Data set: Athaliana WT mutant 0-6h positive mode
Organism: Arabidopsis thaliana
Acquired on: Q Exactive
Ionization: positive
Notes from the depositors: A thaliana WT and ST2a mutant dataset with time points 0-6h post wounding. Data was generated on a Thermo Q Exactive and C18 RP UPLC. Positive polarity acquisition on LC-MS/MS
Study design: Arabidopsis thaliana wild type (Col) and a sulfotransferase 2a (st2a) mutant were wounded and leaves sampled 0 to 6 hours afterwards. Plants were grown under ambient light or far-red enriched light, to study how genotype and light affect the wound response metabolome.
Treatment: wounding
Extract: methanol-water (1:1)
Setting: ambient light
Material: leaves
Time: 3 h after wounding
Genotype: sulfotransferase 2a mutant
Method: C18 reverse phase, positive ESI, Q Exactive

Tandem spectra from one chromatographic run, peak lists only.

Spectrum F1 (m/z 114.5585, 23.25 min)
62.0245 41
71.0297 100
80.0349 5
82.0143 7
100.0247 5

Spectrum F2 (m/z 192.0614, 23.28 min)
68.9434 7
68.9527 27
68.9828 32
82.0144 27
86.9932 34
100.0248 33
105.0036 17
110.0090 23
118.0352 4
118.9842 7
123.0405 4
128.0195 100
146.0298 9
151.0353 13

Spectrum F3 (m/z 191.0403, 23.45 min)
72.9378 16
105.9633 21
113.9640 23
116.9664 13
122.0194 12
131.9744 7
138.0342 18
139.9821 8
140.0298 100
150.0142 23
163.0458 11
167.9773 8
168.0247 56
191.0406 7

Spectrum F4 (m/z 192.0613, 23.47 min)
68.9433 14
68.9527 8
68.9827 23
82.0143 14
86.9933 30
100.0248 41
105.0036 30
110.0090 11
118.0352 10
123.9645 9
128.0195 100
140.0298 4
146.0298 14
151.0352 16

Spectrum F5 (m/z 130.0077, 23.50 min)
60.9871 9
67.9355 3
78.9976 24
82.0531 3
84.0813 4
85.0074 7
97.0080 100
120.0238 25

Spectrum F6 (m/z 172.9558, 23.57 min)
60.9871 13
78.9976 11
80.9932 14
90.9037 8
97.0080 8
99.0037 46
104.0090 7
122.0194 100
131.9298 3
132.0037 21
145.0352 4
149.9403 4
150.0142 85

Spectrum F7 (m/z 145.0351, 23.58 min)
60.9872 34
62.9297 4
78.9976 18
97.0080 7
104.0090 6
121.9664 4
122.0195 100
145.0353 4

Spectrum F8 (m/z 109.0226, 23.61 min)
67.0549 3
68.0501 3
70.9424 15
74.9982 4
77.0017 55
82.0656 3
86.0069 100
88.9529 8
106.9633 4

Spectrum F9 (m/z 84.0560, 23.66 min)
56.0502 100
57.0535 3
84.0562 93

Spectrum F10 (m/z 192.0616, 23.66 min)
68.9433 9
68.9527 5
68.9828 18
82.0143 12
86.9932 28
100.0248 41
105.0036 32
110.0090 10
118.0352 11
123.0140 5
123.9645 9
128.0195 100
146.0298 17
151.0353 13

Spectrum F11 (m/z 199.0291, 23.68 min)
60.9871 4
63.0027 5
74.0970 12
78.9976 41
97.0080 72
106.9923 49
120.0238 4
125.0027 100
130.0079 3
148.0184 5
158.0028 42
176.0134 17

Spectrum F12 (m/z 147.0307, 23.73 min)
60.9872 9
64.9279 4
78.9976 11
97.0081 19
99.0037 3
122.0194 5
123.9645 4
124.0151 100
142.0255 10
147.0309 10

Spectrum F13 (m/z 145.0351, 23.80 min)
60.9871 27
62.9297 4
78.9976 22
97.0080 11
104.0089 5
121.9663 4
122.0194 100
145.0352 3

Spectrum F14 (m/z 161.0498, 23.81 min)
60.9871 4
78.9975 5
97.0081 10
120.0238 9
120.0558 5
121.0635 4
134.0712 5
138.0341 100
161.0502 17

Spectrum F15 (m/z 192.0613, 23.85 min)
68.9433 6
68.9527 4
68.9828 17
82.0143 12
86.9932 30
100.0247 40
105.0036 32
110.0089 10
118.0351 12
123.0140 4
123.9645 6
128.0194 100
146.0298 15
151.0352 10

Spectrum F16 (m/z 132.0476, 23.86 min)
56.9655 3
60.9871 17
61.0113 21
78.9976 18
80.9933 8
86.0970 4
89.0024 10
97.0080 36
99.0037 74
104.0091 4
117.9598 4
120.0238 3
122.0194 100

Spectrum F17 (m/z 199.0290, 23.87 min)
60.9871 6
63.0028 6
72.0450 4
74.0970 20
78.9976 45
97.0081 81
100.0761 4
106.9923 51
120.0238 3
125.0027 100
130.0081 4
148.0184 5
158.0029 39
176.0134 21

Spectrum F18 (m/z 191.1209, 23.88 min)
72.9377 44
80.9456 46
105.9633 47
113.9640 64
116.9664 82
122.9691 16
131.9744 18
138.0342 15
139.9821 46
140.0298 100
148.9770 14
150.0141 21
167.9770 65
168.0247 55

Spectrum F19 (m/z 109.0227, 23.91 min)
70.9424 14
77.0017 52
86.0069 100
88.9528 6
106.9633 4

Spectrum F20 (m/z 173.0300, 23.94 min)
60.9872 12
78.9976 10
80.9933 15
90.9037 5
97.0080 6
99.0037 41
104.0090 8
122.0195 100
132.0037 23
149.9405 3
150.0143 86
173.0302 3

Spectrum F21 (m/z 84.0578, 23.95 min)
56.0502 87
67.0298 3
84.0562 100

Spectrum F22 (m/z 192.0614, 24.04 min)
68.9433 5
68.9828 17
82.0143 11
86.9932 29
100.0247 45
105.0036 36
110.0090 12
117.9664 4
118.0352 12
123.0141 4
123.9645 6
128.0194 100
146.0298 15
151.0352 9

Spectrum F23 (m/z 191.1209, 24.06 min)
72.9377 35
80.9456 57
98.9561 19
105.9632 65
113.9639 59
116.9664 100
122.0194 14
131.9743 20
138.0341 16
139.9821 59
140.0298 81
150.0141 22
167.9770 70
168.0246 48

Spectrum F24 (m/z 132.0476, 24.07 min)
56.9655 4
60.9871 19
61.0113 31
68.0501 5
78.9976 17
80.9932 7
89.0025 9
97.0080 37
99.0037 74
104.0090 3
117.9597 4
122.0194 100

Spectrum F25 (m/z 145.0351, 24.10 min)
60.9871 28
78.9976 16
97.0080 9
104.0090 7
122.0194 100

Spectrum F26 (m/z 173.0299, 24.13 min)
60.9871 10
78.9976 10
80.9932 11
90.9037 7
97.0080 9
99.0037 42
104.0090 7
122.0194 100
132.0037 22
149.9405 3
150.0142 87
173.0302 3

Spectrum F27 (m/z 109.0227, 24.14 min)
67.0548 6
68.0501 4
70.9424 18
77.0017 57
82.0657 4
86.0069 100
88.9528 7

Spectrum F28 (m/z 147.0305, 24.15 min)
60.9871 8
64.9279 4
78.9976 11
97.0080 20
99.0036 3
120.0557 3
122.0194 4
123.9644 4
124.0151 100
142.0255 11
147.0308 7

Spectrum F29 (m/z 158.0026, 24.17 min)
60.9871 4
78.9976 28
97.0080 100
106.9923 26
112.1123 6
120.0238 3
125.0027 77
148.0185 4

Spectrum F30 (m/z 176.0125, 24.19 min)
60.9871 7
63.0028 4
78.9976 43
81.0011 3
97.0080 100
106.9923 36
120.0238 5
125.0027 94
135.0666 4
138.0342 8
148.0184 6
158.0029 24
166.0290 5
176.0133 14

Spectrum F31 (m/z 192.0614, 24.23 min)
68.9827 22
72.9377 3
82.0143 15
86.9932 31
100.0247 43
105.0035 30
110.0090 8
117.9662 4
118.0350 10
123.9645 7
128.0194 100
146.0297 15
151.0351 7
169.0345 6

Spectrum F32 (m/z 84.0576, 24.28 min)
56.0501 76
67.0297 2
84.0561 100

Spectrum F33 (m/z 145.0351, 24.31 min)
60.9871 30
78.9976 18
97.0080 12
104.0088 5
122.0194 100

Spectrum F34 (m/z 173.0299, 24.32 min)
60.9871 13
72.9377 3
78.9976 11
80.9933 15
89.9404 3
90.9037 10
97.0080 8
99.0037 48
104.0090 7
122.0195 100
132.0037 19
149.9405 4
150.0143 84

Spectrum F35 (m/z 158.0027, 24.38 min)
56.9654 4
60.9871 4
78.9976 33
97.0081 100
106.9923 25
112.1123 4
125.0027 81

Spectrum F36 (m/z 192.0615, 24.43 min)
68.9828 17
72.9377 5
82.0143 14
86.9932 28
100.0248 42
105.0036 32
110.0090 9
118.0351 9
123.0142 5
123.9645 8
128.0194 100
146.0298 16
151.0353 6
169.0347 8

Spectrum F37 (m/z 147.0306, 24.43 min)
56.0583 5
60.9871 11
64.9279 3
78.9976 11
97.0081 17
120.0559 5
122.0194 4
123.9644 5
124.0151 100
142.0255 9
147.0309 4

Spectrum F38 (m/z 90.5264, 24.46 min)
56.9655 100
70.0133 5
79.0185 12

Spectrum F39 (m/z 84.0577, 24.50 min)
56.0501 59
67.0549 2
84.0561 100

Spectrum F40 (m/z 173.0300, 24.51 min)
60.9871 8
72.9377 3
78.9976 10
80.9932 8
90.9037 12
97.0080 12
99.0037 51
104.0090 5
122.0194 100
132.0036 20
149.9403 7
150.0142 89

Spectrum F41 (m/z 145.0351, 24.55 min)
60.9871 17
62.9297 3
78.9976 19
97.0080 18
104.0090 3
122.0195 100

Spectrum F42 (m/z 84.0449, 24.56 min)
56.0502 21
67.0296 1
84.0449 100

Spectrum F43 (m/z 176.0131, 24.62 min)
60.9871 7
63.0028 3
78.9976 36
81.0010 5
97.0080 100
106.9923 38
120.0238 4
125.0027 96
148.0185 5
158.0028 22
166.0292 3
176.0133 14

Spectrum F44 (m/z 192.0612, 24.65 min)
68.9828 24
82.0143 15
86.9932 29
100.0247 39
105.0036 35
110.0088 10
118.0351 11
123.0140 6
123.9644 8
128.0194 100
146.0298 17
151.0240 6
169.0346 11
169.0395 4

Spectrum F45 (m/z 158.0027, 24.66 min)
56.9655 4
60.9871 4
70.9424 4
78.9976 28
97.0080 100
106.9922 27
111.9686 4
112.1124 4
125.0027 84

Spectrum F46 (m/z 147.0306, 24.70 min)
55.0549 4
56.0583 5
60.9871 11
61.0113 4
64.9279 3
65.0062 4
78.9976 11
97.0080 20
120.0557 6
122.0194 6
123.9646 6
124.0151 100
142.0256 11
147.0308 4

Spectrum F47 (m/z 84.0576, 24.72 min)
56.0502 49
84.0562 100

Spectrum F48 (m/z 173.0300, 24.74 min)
60.9871 8
72.9378 4
78.9976 10
80.9933 7
90.9037 17
97.0080 16
99.0037 52
104.0090 5
122.0194 100
131.9299 4
132.0036 19
149.9404 10
150.0142 87

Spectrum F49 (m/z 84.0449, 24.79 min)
56.0502 22
67.0297 1
84.0450 100

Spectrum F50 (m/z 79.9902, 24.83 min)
53.7220 39
56.1898 35
57.4215 31
63.0004 100
70.5785 40
73.2483 35
76.2140 34

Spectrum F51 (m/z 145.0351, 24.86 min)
60.9871 19
75.0266 5
78.9976 18
93.0371 5
97.0080 19
104.0091 3
122.0195 100

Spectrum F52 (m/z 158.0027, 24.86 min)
56.9655 4
60.9871 4
70.9424 5
78.9976 28
97.0080 100
106.9923 27
111.9686 8
125.0027 86
129.9789 4

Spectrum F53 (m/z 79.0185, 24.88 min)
56.9654 100
58.5053 10
63.9984 9
67.5105 28
76.5156 4
79.0183 4
79.0218 9

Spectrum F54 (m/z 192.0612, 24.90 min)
68.9828 12
82.0143 12
86.9932 26
100.0247 35
105.0036 29
110.0089 7
118.0352 11
123.9645 8
128.0194 100
132.9029 5
146.0298 15
151.0242 6
169.0345 17
169.0396 4

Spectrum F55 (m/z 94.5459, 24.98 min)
51.0170 3
60.0222 5
62.0245 23
63.0232 6
67.0549 4
71.0297 100
72.0285 43
80.0350 5
83.0152 3
83.0380 3

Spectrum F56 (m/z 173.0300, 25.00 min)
60.9871 7
72.9378 4
78.9976 9
80.9932 7
90.9037 21
97.0080 17
99.0037 49
104.0090 4
122.0194 100
131.9299 4
131.9741 3
132.0037 19
149.9404 13
150.0142 83

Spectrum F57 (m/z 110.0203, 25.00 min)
72.9377 14
77.9994 53
87.0046 100
90.9481 6
